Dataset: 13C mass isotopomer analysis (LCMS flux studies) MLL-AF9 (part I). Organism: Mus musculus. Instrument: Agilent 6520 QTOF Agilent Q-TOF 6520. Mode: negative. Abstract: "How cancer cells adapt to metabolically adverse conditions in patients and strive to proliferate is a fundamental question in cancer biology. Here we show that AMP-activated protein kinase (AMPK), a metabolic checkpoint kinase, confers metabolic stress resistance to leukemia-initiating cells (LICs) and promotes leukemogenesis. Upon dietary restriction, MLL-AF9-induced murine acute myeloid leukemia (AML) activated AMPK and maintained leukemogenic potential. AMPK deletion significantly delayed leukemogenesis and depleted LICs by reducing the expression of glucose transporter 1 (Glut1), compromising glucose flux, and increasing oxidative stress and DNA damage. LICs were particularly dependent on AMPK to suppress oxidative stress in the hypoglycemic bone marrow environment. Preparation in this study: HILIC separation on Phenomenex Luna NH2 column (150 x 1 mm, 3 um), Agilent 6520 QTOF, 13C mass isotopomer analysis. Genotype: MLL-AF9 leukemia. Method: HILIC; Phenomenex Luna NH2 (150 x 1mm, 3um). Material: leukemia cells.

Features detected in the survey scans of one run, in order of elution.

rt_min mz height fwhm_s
2.37 1081.692 4.6e3 6
2.37 153.991 2.1e3 11
2.37 1065.705 2.0e3 5
2.37 804.529 1.9e3 17
2.37 164.036 1.6e3 5
2.37 571.364 1.3e3 10
2.38 616.291 5.5e3 9
2.38 570.373 3.3e3 6
2.38 706.466 2.9e3 11
2.38 296.081 2.3e3 7
2.38 563.355 2.1e3 6
2.38 121.031 1.8e3 12
2.38 659.413 1.3e3 12
2.40 682.429 4.1e3 12
2.40 574.289 4.0e3 6
2.40 334.055 3.7e3 7
2.40 610.404 2.9e3 11
2.40 374.138 2.0e3 5
2.40 380.974 2.0e3 7
2.40 444.974 1.4e3 7
2.42 806.547 5.8e3 16
2.42 586.367 4.7e3 9
2.42 588.373 4.6e3 8
2.42 824.521 2.4e3 15
2.42 620.424 1.9e3 6
2.42 766.495 1.6e3 15
2.42 736.462 1.3e3 10
2.42 876.573 1.3e3 7
2.43 489.277 5.2e3 6
2.43 832.555 4.6e3 24
2.43 614.400 4.4e3 6
2.43 497.253 3.4e3 15
2.43 612.413 3.3e3 8
2.43 708.442 2.4e3 6
2.43 732.491 2.1e3 9
2.43 850.545 2.1e3 15
2.43 330.976 2.0e3 22
2.43 874.562 1.3e3 13
2.45 263.045 3.5e3 20
2.45 756.495 3.5e3 29
2.45 305.082 2.9e3 6
2.45 433.142 2.5e3 6
2.45 734.463 2.3e3 8
2.45 443.232 2.2e3 9
2.45 230.985 2.0e3 19
2.45 742.449 1.9e3 14
2.45 280.982 1.9e3 20
2.45 754.489 1.6e3 16
2.45 499.254 1.5e3 4
2.45 856.555 1.5e3 9
2.45 768.483 1.5e3 11
2.45 759.505 1.5e3 16
2.45 830.540 1.4e3 9
2.45 265.041 1.2e3 13
2.47 784.516 5.0e3 30
2.47 783.511 4.3e3 17
2.47 818.543 1.8e3 11
2.47 197.806 1.8e3 32
2.47 852.547 1.6e3 19
2.47 882.545 1.2e3 13
2.48 335.224 5.3e3 6
2.48 351.220 5.2e3 6
2.48 670.420 3.0e3 11
2.48 349.239 2.9e3 4
2.48 618.387 2.4e3 11
2.48 336.258 1.8e3 10
2.48 195.809 1.7e3 34
2.48 881.503 1.6e3 7
2.50 365.242 3.3e3 5
2.50 642.427 3.0e3 11
2.50 409.263 2.2e3 7
2.50 439.270 2.0e3 5
2.50 330.918 1.8e3 22
2.52 258.919 5.8e3 23
2.52 425.259 3.4e3 6
2.52 696.438 1.6e3 16
2.52 293.053 1.4e3 18
2.53 552.273 5.8e3 6
2.53 323.192 3.1e3 8
2.53 669.294 2.4e3 9
2.53 469.284 2.3e3 10
2.53 368.975 2.0e3 6
2.53 257.923 1.5e3 22
2.53 411.242 1.5e3 9
2.53 180.989 1.5e3 21
2.55 775.459 2.5e3 6
2.55 572.381 2.2e3 11
2.55 833.533 2.1e3 5
2.55 773.498 1.8e3 13
2.55 624.416 1.6e3 13
2.55 859.545 1.3e3 17
2.55 504.095 1.3e3 38
2.57 303.231 2.2e3 6
2.57 586.232 2.1e3 8
2.57 858.561 1.9e3 23
2.57 249.974 1.8e3 26
2.57 345.092 1.8e3 10
2.57 923.460 1.8e3 8
2.57 463.293 1.8e3 8
2.57 748.478 1.7e3 25
2.57 854.535 1.5e3 17
2.57 599.369 1.4e3 23
2.57 588.240 1.2e3 5
2.58 250.144 4.6e3 6
2.58 835.533 3.8e3 4
2.58 443.240 2.4e3 4
2.58 130.992 1.6e3 29
2.58 856.545 1.5e3 22
2.58 411.109 1.4e3 21
2.58 722.458 1.3e3 11
2.60 815.489 3.0e3 7
2.60 837.535 2.7e3 10
2.60 797.504 2.4e3 15
2.60 261.056 1.9e3 52
2.60 404.154 1.6e3 8
2.60 860.564 1.4e3 5
2.60 701.458 1.3e3 7
2.60 562.233 1.2e3 5
2.62 417.209 5.1e3 7
2.62 420.090 3.2e3 6
2.62 349.203 2.8e3 6
2.62 798.504 2.1e3 22
2.62 830.514 1.6e3 15
2.62 180.986 1.2e3 8
2.63 283.064 5.6e3 5
2.63 786.510 3.1e3 12
2.63 836.554 3.0e3 67
2.63 685.421 2.7e3 6
2.63 397.155 2.6e3 6
2.63 797.511 2.2e3 19
2.65 684.436 5.4e3 18
2.65 583.268 3.0e3 8
2.65 838.542 1.6e3 14
2.65 509.217 1.6e3 9
2.65 759.492 1.3e3 12
2.65 388.820 1.2e3 11
2.67 765.472 5.3e3 10
2.67 708.478 4.4e3 19
2.67 383.140 3.4e3 8
2.67 785.517 2.9e3 29
2.67 787.513 2.9e3 22
2.67 649.389 2.5e3 8
2.67 385.141 1.6e3 6
2.67 809.322 1.3e3 9
2.68 302.065 5.2e3 29
2.68 813.535 2.3e3 32
2.68 251.132 2.0e3 7
2.68 741.474 1.8e3 13
2.68 272.092 1.4e3 9
2.70 834.576 5.0e3 19
2.70 729.470 5.0e3 12
2.70 406.260 3.8e3 9
2.70 304.064 2.5e3 24
2.70 472.343 2.1e3 8
2.70 432.278 1.7e3 10
2.70 875.468 1.4e3 10
2.70 494.321 1.2e3 9
2.72 734.496 4.5e3 23
2.72 369.126 3.6e3 8
2.72 528.299 2.6e3 7
2.72 795.307 1.9e3 8
2.72 199.168 1.7e3 47
2.72 742.474 1.4e3 13
2.72 773.512 1.4e3 17
2.72 779.498 1.2e3 16
2.73 526.292 3.7e3 9
2.73 703.465 2.7e3 13
2.73 789.525 2.5e3 27
2.73 337.186 2.1e3 12
2.73 466.153 2.0e3 20
2.73 371.123 1.8e3 8
2.73 601.234 1.2e3 8
2.75 390.269 4.6e3 8
2.75 526.289 3.8e3 11
2.75 558.239 2.9e3 6
2.75 134.047 1.9e3 21
2.75 860.577 1.6e3 15
2.75 269.053 1.5e3 29
2.75 774.499 1.5e3 14
2.75 590.438 1.3e3 9
2.75 764.512 1.2e3 8
2.77 283.050 3.4e3 4
2.77 786.524 3.1e3 60
2.77 805.504 2.7e3 11
2.77 134.050 1.6e3 19
2.77 755.502 1.4e3 35
2.77 371.274 1.2e3 7
2.78 541.224 5.9e3 6
2.78 691.455 3.4e3 14
2.78 474.370 2.4e3 7
2.78 497.249 1.6e3 10
2.78 246.072 1.3e3 10
2.80 504.306 3.9e3 8
2.80 520.257 3.8e3 8
2.80 604.459 3.5e3 12
2.80 323.166 2.9e3 10
2.80 435.316 2.2e3 19
2.80 200.055 1.7e3 26
2.80 534.239 1.5e3 6
2.80 291.197 1.3e3 7
2.80 388.252 1.3e3 9
2.80 748.475 1.3e3 7
2.80 303.072 1.2e3 27
2.82 536.250 3.5e3 11
2.82 899.593 3.0e3 7
2.82 322.165 2.5e3 8
2.82 735.493 2.4e3 23
2.82 937.570 1.4e3 7
2.82 778.501 1.4e3 24
2.82 981.594 1.3e3 8
2.82 498.261 1.2e3 8
2.83 873.573 5.6e3 8
2.83 915.583 4.1e3 8
2.83 245.066 2.1e3 21
2.83 739.480 1.9e3 39
2.83 705.485 1.5e3 28
2.83 110.024 1.4e3 20
2.83 913.565 1.3e3 7
2.83 574.449 1.3e3 13
2.83 774.517 1.3e3 9
2.83 419.257 1.2e3 4
2.85 490.329 4.2e3 11
2.85 506.323 3.7e3 15
2.85 943.613 3.4e3 9
2.85 140.013 2.8e3 13
2.85 939.582 2.4e3 10
2.85 704.486 2.0e3 26
2.85 422.273 2.0e3 11
2.85 941.597 1.9e3 11
2.85 957.595 1.6e3 7
2.85 341.267 1.5e3 17
2.85 434.266 1.4e3 8
2.85 286.097 1.3e3 10
2.85 927.608 1.2e3 6
2.87 959.610 4.0e3 8
2.87 309.158 2.3e3 10
2.87 516.340 2.1e3 13
2.87 459.364 1.6e3 16
2.87 283.131 1.5e3 6
2.87 239.237 1.5e3 9
2.87 929.616 1.2e3 4
2.87 554.233 1.2e3 8
2.87 596.225 1.2e3 14
2.88 889.568 4.8e3 9
2.88 451.319 4.8e3 8
2.88 901.605 4.4e3 7
2.88 761.513 3.6e3 32
2.88 931.589 2.6e3 8
2.88 955.576 1.7e3 9
2.88 967.611 1.2e3 7
2.90 510.237 6.1e3 13
2.90 522.273 4.7e3 9
2.90 209.083 3.4e3 7
2.90 905.567 2.0e3 8
2.90 983.607 1.8e3 11
2.90 875.590 1.7e3 17
2.90 507.326 1.6e3 17
2.90 562.311 1.2e3 8
2.92 945.630 6.1e3 10
2.92 355.283 5.1e3 8
2.92 408.249 2.0e3 14
2.92 271.155 1.4e3 6
2.93 244.064 4.9e3 28
2.93 249.150 4.4e3 13
2.93 368.252 2.5e3 27
2.95 618.475 2.8e3 18
2.95 757.509 2.5e3 29
2.95 357.289 1.7e3 10
2.95 321.076 1.4e3 9
2.97 845.533 5.8e3 20
2.97 737.482 4.7e3 37
2.97 731.496 3.7e3 19
2.97 424.250 3.4e3 12
2.97 534.352 2.3e3 17
2.97 283.108 1.8e3 10
2.97 372.263 1.8e3 12
2.97 384.262 1.5e3 12
2.97 459.357 1.5e3 15
2.97 387.319 1.4e3 9
2.97 333.276 1.3e3 9
2.97 727.992 1.3e3 15
2.98 358.241 5.6e3 12
2.98 331.262 5.3e3 12
2.98 730.500 4.3e3 24
2.98 245.062 2.1e3 13
2.98 371.282 1.9e3 6
2.98 787.528 1.8e3 34
2.98 860.591 1.5e3 10
2.98 351.290 1.5e3 6
2.98 401.049 1.3e3 17
2.98 535.344 1.2e3 12
3.00 251.095 5.6e3 11
3.00 370.277 3.9e3 12
3.00 406.252 2.7e3 16
3.00 269.056 1.6e3 10
3.00 877.479 1.3e3 17
3.00 442.309 1.2e3 7
3.02 738.475 4.3e3 27
3.02 335.292 3.8e3 10
3.02 763.502 3.3e3 40
3.02 508.337 2.6e3 23
3.02 258.062 1.9e3 40
3.02 345.096 1.9e3 20
3.02 711.474 1.7e3 4
3.02 342.245 1.6e3 10
3.02 415.295 1.3e3 14
3.02 364.209 1.3e3 7
3.03 353.306 3.1e3 15
3.03 443.322 2.9e3 13
3.03 783.527 2.0e3 69
3.03 323.262 1.7e3 7
3.03 342.238 1.6e3 13
3.03 286.100 1.5e3 7
3.05 705.991 4.6e3 5
3.05 806.990 2.5e3 17
3.05 564.344 2.1e3 19
3.05 367.353 2.1e3 12
3.05 807.531 1.6e3 50
3.05 369.298 1.4e3 8
3.05 171.101 1.3e3 6
3.07 407.350 4.7e3 13
3.07 371.287 2.0e3 6
3.07 388.823 1.9e3 19
3.07 445.336 1.8e3 15
3.07 378.231 1.5e3 11
3.07 722.491 1.4e3 8
3.07 395.092 1.4e3 30
3.07 824.535 1.3e3 27
3.08 337.309 6.1e3 13
3.08 319.238 5.6e3 14
3.08 381.344 3.6e3 8
3.08 339.207 3.4e3 13
3.08 518.358 2.5e3 22
3.08 397.300 2.5e3 11
3.08 341.219 2.3e3 18
3.08 588.463 1.5e3 15
3.08 444.318 1.4e3 16
3.08 422.247 1.4e3 18
3.08 778.503 1.4e3 7
3.08 187.096 1.3e3 13
3.08 152.036 1.2e3 48
3.08 433.294 1.2e3 11
3.10 689.426 6.0e3 11
3.10 295.263 2.1e3 8
3.10 317.221 1.7e3 14
3.10 390.298 1.2e3 23
3.12 365.259 4.8e3 15
3.12 493.339 3.0e3 12
3.12 756.516 2.6e3 73
3.12 409.269 2.3e3 19
3.12 808.536 2.3e3 28
3.12 687.419 1.7e3 7
3.12 480.181 1.6e3 16
3.12 723.486 1.6e3 26
3.12 416.283 1.5e3 15
3.12 860.583 1.5e3 39
3.12 398.307 1.4e3 17
3.12 236.172 1.4e3 12
3.13 691.449 4.6e3 14
3.13 748.505 3.3e3 29
3.13 359.117 3.0e3 21
3.13 386.271 2.7e3 14
3.13 301.217 2.7e3 14
3.13 569.368 1.9e3 13
3.13 791.535 1.9e3 25
3.13 725.486 1.5e3 24
3.15 383.350 5.7e3 17
3.15 312.297 4.0e3 15
3.15 762.494 3.8e3 34
3.15 267.231 3.5e3 10
3.15 803.460 1.9e3 10
3.15 541.332 1.6e3 4
3.15 187.006 1.5e3 10
3.15 665.437 1.5e3 17
3.15 749.395 1.4e3 8
3.15 265.147 1.3e3 20
3.17 337.232 3.2e3 31
3.17 271.225 3.0e3 11
3.17 352.222 2.7e3 15
3.17 257.141 2.5e3 14
3.17 409.367 2.1e3 26
3.17 353.216 1.2e3 14
3.18 661.395 4.2e3 10
3.18 259.244 3.1e3 17
3.18 466.159 2.6e3 17
3.18 261.251 2.4e3 16
3.18 711.489 2.0e3 10
3.18 277.214 1.7e3 9
3.20 195.138 3.2e3 18
3.20 829.474 2.2e3 22
3.20 557.288 1.9e3 19
3.20 343.224 1.8e3 6
3.20 535.307 1.3e3 15
3.22 754.503 2.1e3 55
3.22 293.179 2.1e3 9
3.22 711.497 2.0e3 11
3.22 271.229 1.8e3 7
3.22 439.292 1.5e3 6
3.22 221.050 1.4e3 11
3.22 313.191 1.3e3 12
